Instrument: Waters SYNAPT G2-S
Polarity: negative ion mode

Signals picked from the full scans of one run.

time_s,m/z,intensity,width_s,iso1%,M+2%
496,1192.771,2.0e3,9,63,-
496,329.151,1.3e3,7,-,-
496,792.534,1.1e3,11,-,-
496,605.330,1.1e3,6,-,-
496,1168.856,9.4e2,7,-,-
497,483.310,3.7e3,3,-,-
497,853.518,3.5e3,8,76,43
497,952.587,2.2e3,6,-,-
497,647.378,1.9e3,6,-,-
497,319.194,1.7e3,7,-,-
497,786.379,1.4e3,5,-,-
497,593.271,1.0e3,5,-,-
498,499.305,6.6e3,4,30,-
498,463.288,6.5e3,11,38,-
498,645.325,6.0e3,5,-,-
498,487.304,5.4e3,5,32,-
498,490.199,4.9e3,6,-,-
498,489.193,4.8e3,4,-,-
498,289.217,4.7e3,4,-,-
498,524.277,4.5e3,42,48,-
498,617.270,4.3e3,4,-,-
498,469.295,3.9e3,4,-,-
498,371.258,3.5e3,4,-,-
498,868.474,3.2e3,4,75,-
498,341.248,2.8e3,4,-,-
498,325.253,2.6e3,4,-,-
498,503.299,2.4e3,4,32,-
498,529.318,2.3e3,4,37,-
498,929.588,2.1e3,24,-,-
498,327.269,1.5e3,4,-,-
498,379.122,1.5e3,4,-,-
498,738.503,1.5e3,6,31,-
498,527.267,1.1e3,6,-,-
498,319.230,1.1e3,7,-,-
498,900.550,1.1e3,9,-,-
498,327.233,9.8e2,9,-,-
499,453.284,6.8e3,9,28,-
499,1192.865,5.6e3,9,68,32
499,407.845,4.9e3,4,-,-
499,447.240,3.0e3,5,-,-
499,937.470,2.5e3,4,46,-
499,194.906,2.4e3,15,-,-
499,1186.820,2.1e3,8,78,76
499,506.293,2.0e3,5,46,-
499,1190.847,2.0e3,9,72,-
499,452.222,1.9e3,9,-,-
499,966.984,1.8e3,4,114,-
499,1138.821,1.4e3,10,61,47
499,365.269,1.3e3,4,-,-
500,547.196,6.9e3,10,-,-
500,905.533,4.1e3,4,-,-
500,423.182,8.5e2,13,-,-
501,293.086,6.7e3,4,21,-
501,543.254,5.9e3,5,31,-
501,448.305,3.4e3,5,-,-
501,611.239,1.7e3,5,-,-
501,634.366,1.4e3,4,-,-
501,895.587,1.4e3,6,-,-
502,483.273,4.0e3,5,-,-
502,617.291,3.1e3,4,-,-
502,557.307,2.5e3,4,-,-
502,623.340,2.3e3,4,-,-
502,851.407,1.7e3,5,-,-
502,531.286,1.7e3,4,-,-
502,569.271,1.7e3,5,-,-
502,729.344,1.5e3,5,-,-
502,596.319,1.3e3,13,-,-
502,403.249,1.2e3,7,-,-
503,1148.840,6.5e3,3,78,-
503,464.297,5.7e3,6,-,-
503,799.568,4.4e3,4,-,-
503,449.242,4.4e3,4,34,36
503,531.201,4.2e3,5,-,-
503,873.543,4.1e3,3,-,-
503,598.299,2.6e3,6,39,-
503,879.589,1.7e3,5,-,-
503,878.570,1.6e3,8,-,-
503,480.284,1.5e3,5,-,-
503,889.534,1.3e3,7,-,-
504,527.259,3.3e3,6,-,-
505,617.367,4.5e3,5,-,-
505,713.312,4.4e3,5,-,-
505,595.246,1.6e3,7,-,-
505,449.325,1.4e3,5,-,-
507,539.297,4.0e3,5,-,-
507,315.195,2.8e3,4,-,-
507,721.374,2.5e3,6,-,-
507,643.310,2.3e3,5,-,-
507,800.539,2.3e3,6,-,-
507,339.073,1.9e3,4,-,-
507,1067.537,1.9e3,6,63,-
507,401.194,1.6e3,7,-,-
507,271.206,1.2e3,4,-,-
508,629.330,4.2e3,7,35,-
508,261.114,2.4e3,5,-,-
508,661.347,2.4e3,5,-,-
508,353.233,1.4e3,6,-,-
508,858.519,9.0e2,42,-,-
509,485.325,7.1e3,6,31,-
509,483.276,6.3e3,5,29,-
509,267.113,5.3e3,4,-,-
509,745.374,4.2e3,4,-,-
509,483.309,3.7e3,4,-,-
509,307.158,1.9e3,5,-,-
509,437.303,1.6e3,4,-,-
509,377.232,1.3e3,9,-,-
509,553.313,1.2e3,8,-,-
509,626.359,9.9e2,8,-,-
509,897.485,9.8e2,10,-,-
510,263.168,5.8e3,21,18,-
510,639.222,3.3e3,4,-,-
510,925.476,3.2e3,4,-,-
510,305.178,3.0e3,11,-,-
510,448.306,2.4e3,7,-,-
510,599.229,2.2e3,4,-,-
510,498.929,2.2e3,4,51,-
510,635.279,2.1e3,5,-,-
510,828.425,2.0e3,4,66,-
510,510.295,1.6e3,5,-,-
510,521.286,1.6e3,4,-,-
510,557.266,1.5e3,5,-,-
510,625.357,1.4e3,8,-,-
510,609.362,1.2e3,6,-,-
511,731.271,4.3e3,3,49,-
511,333.207,3.8e3,4,-,-
511,645.362,2.9e3,4,53,-
511,334.206,2.4e3,7,-,-
511,670.422,1.9e3,15,53,-
512,295.158,1.8e3,6,-,-
513,307.194,4.5e3,9,15,-
513,513.286,4.4e3,6,-,-
513,623.341,2.9e3,4,-,-
513,529.257,1.2e3,4,31,-
513,535.268,1.2e3,6,-,-
514,520.362,6.5e3,4,28,-
514,634.364,2.5e3,6,29,-
514,617.366,2.0e3,4,-,-
514,933.571,1.2e3,4,-,-
514,1024.492,8.9e2,4,-,-
514,515.284,8.5e2,26,-,-
514,495.277,8.5e2,8,-,-
515,583.323,7.2e3,5,28,-
515,455.240,5.5e3,6,30,-
515,647.339,2.5e3,5,-,-
515,333.134,2.5e3,6,-,-
515,384.220,2.1e3,6,-,-
516,643.286,4.5e3,6,34,11
516,645.325,4.4e3,5,41,-
516,501.320,3.3e3,6,-,-
516,539.297,3.1e3,7,-,-
516,687.273,2.0e3,5,36,-
516,747.391,2.0e3,5,41,-
516,637.356,1.1e3,6,-,-
516,405.065,9.0e2,5,-,-
518,622.333,5.5e3,4,-,-
518,408.220,4.5e3,5,-,-
518,313.238,2.0e3,10,-,-
518,831.494,1.9e3,43,-,-
518,505.255,1.5e3,6,-,-
518,898.480,1.3e3,21,-,-
518,924.496,9.0e2,13,-,-
519,511.277,6.8e3,5,29,-
519,459.271,6.7e3,5,28,-
519,465.320,5.6e3,4,-,-
519,241.072,1.2e3,69,-,-
519,428.246,1.0e3,5,-,-
519,381.226,9.9e2,5,-,-
520,405.263,5.1e3,4,28,-
520,339.184,1.9e3,4,-,-
520,571.323,1.6e3,5,-,-
520,631.306,1.6e3,11,-,-
520,487.305,1.4e3,6,-,-
520,183.012,8.7e2,8,-,-
521,601.297,3.8e3,5,37,-
521,387.253,3.3e3,5,29,-
521,395.309,2.9e3,4,-,-
521,421.295,2.3e3,5,-,-
521,927.492,1.5e3,6,52,-
521,494.287,1.5e3,7,-,-
521,651.312,1.1e3,8,-,-
521,523.307,9.0e2,6,-,-
521,572.333,8.8e2,22,-,-
522,435.274,2.7e3,4,-,-
522,721.375,2.5e3,5,-,-
522,815.380,1.6e3,8,38,-
522,365.139,9.9e2,8,-,-
522,1148.834,8.4e2,8,-,-
523,351.217,4.6e3,4,-,-
523,830.491,3.9e3,43,-,-
523,360.220,3.6e3,4,-,-
523,500.309,1.2e3,7,-,-
523,479.283,9.7e2,6,-,-
524,321.210,7.4e3,5,17,-
524,471.235,3.4e3,4,-,-
524,277.144,2.9e3,6,-,-
524,251.129,2.5e3,4,-,-
524,383.211,1.3e3,4,-,-
524,233.155,1.2e3,6,-,-
524,797.369,1.1e3,17,46,-
524,205.160,1.0e3,4,-,-
